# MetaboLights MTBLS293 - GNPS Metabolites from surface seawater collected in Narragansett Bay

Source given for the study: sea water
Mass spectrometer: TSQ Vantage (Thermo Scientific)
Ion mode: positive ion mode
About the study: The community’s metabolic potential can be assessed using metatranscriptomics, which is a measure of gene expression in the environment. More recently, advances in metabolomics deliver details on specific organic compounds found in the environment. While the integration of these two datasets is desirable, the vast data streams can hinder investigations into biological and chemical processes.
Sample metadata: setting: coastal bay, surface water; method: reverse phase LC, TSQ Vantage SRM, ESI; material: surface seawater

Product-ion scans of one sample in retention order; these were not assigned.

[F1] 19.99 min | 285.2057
n	M/Z	Intensity
1	109.0152	13
2	109.9657	17
3	155.9824	6
4	204.1728	18
5	222.2393	14
6	239.0859	7
7	240.1040	100
8	268.1202	19
9	277.2206	5

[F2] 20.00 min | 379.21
n	M/Z	Intensity
1	256.9138	22
2	275.0672	21
3	279.1107	15
4	297.0989	51
5	315.1458	100
6	333.0493	21
7	334.2539	25
8	349.0580	41
9	361.1202	66
10	362.0849	15

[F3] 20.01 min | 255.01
n	M/Z	Intensity
1	87.9133	100
2	130.0247	7
3	133.0151	19
4	149.0621	10
5	194.9542	6
6	197.0840	35
7	199.1388	7
8	211.0860	18
9	213.1483	24
10	237.0850	46

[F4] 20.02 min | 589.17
n	M/Z	Intensity
1	279.0475	6
2	295.0937	100
3	459.1756	6
4	506.3039	6
5	543.2003	6
6	545.2625	10
7	553.0670	18
8	570.2170	19
9	571.0148	42
10	579.7698	6

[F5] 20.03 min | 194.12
n	M/Z	Intensity
1	152.8399	9
2	166.0154	100
3	178.9766	19

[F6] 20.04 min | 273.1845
n	M/Z	Intensity
1	133.0053	51
2	133.9618	58
3	167.1178	24
4	168.0784	68
5	214.1938	14
6	228.1700	18
7	228.9511	11
8	232.2658	18
9	256.0184	100
10	257.0317	25

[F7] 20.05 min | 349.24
n	M/Z	Intensity
1	183.1948	12
2	215.2205	12
3	239.2131	46
4	257.1787	67
5	281.1819	12
6	299.2771	19
7	313.0597	22
8	315.2255	79
9	317.1086	18
10	331.1487	100

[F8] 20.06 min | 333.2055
n	M/Z	Intensity
1	145.0240	5
2	149.0930	25
3	193.2479	4
4	231.2143	4
5	237.1386	4
6	255.1728	20
7	273.0607	9
8	297.1457	22
9	315.1108	100

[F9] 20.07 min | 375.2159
n	M/Z	Intensity
1	213.1158	8
2	231.1949	7
3	255.1597	8
4	265.2520	7
5	269.1923	8
6	273.1388	13
7	321.1038	5
8	339.1724	29
9	356.3084	12
10	357.1631	100

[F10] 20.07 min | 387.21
n	M/Z	Intensity
1	227.0114	10
2	276.9503	18
3	285.2219	7
4	287.1521	100
5	289.1118	13
6	313.2900	10
7	331.0988	26
8	351.0484	15
9	358.7903	7
10	369.2347	46

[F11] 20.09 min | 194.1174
n	M/Z	Intensity
1	153.9351	8
2	165.9475	100
3	167.0294	50
4	179.0654	20
5	180.0313	9

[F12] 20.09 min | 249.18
n	M/Z	Intensity
1	120.9847	14
2	135.0282	27
3	146.9990	21
4	149.0181	17
5	189.1086	32
6	193.0296	12
7	203.0673	26
8	207.0599	14
9	213.1233	52
10	231.0705	100
